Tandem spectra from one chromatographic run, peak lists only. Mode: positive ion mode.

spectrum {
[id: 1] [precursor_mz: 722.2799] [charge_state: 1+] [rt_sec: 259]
ProductMz	intensity
383.1299	446
332.1019	325
273.0570	373
250.1187	391
241.0715	184
231.1675	368
191.1035	444
183.1117	274
135.1177	1000
123.0789	439
}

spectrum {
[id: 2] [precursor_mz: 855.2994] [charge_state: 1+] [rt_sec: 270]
ProductMz	intensity
855.2919	1000
731.2158	360
553.1408	233
525.0810	405
465.2464	149
443.6696	209
403.0631	267
179.0993	352
163.8618	197
151.0780	207
}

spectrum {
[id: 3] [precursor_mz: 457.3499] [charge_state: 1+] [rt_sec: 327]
ProductMz	intensity
457.3508	1000
455.2734	22
455.2516	31
433.9313	22
410.8697	101
}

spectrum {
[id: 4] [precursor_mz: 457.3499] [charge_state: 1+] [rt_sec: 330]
ProductMz	intensity
457.3504	1000
455.8083	24
455.2883	14
407.4630	9
333.8303	14
195.0977	98
106.9222	11
}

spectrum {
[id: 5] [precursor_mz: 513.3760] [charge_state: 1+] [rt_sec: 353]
ProductMz	intensity
448.3056	119
263.9673	85
245.8315	133
231.1839	104
208.7973	189
202.9566	100
190.9923	151
178.0917	493
177.0864	1000
163.0691	132
}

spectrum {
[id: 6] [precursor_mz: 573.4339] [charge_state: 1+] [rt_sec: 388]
ProductMz	intensity
541.4082	78
466.3438	387
465.3447	312
329.1926	224
284.1603	142
283.1532	782
253.1377	137
208.0940	138
207.0991	1000
177.0852	597
}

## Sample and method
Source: Salinispora arenicola
Instrument: 6520 Quadrupole Time-of-Flight LC/MS
Medium: A1 medium
Strain: CNH_643
Extract: ethyl acetate
Setting: isolation site: Sea of Cortez
Time: day 12
Data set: Salinispora chemotyping project
Keywords: salinispora
MassIVE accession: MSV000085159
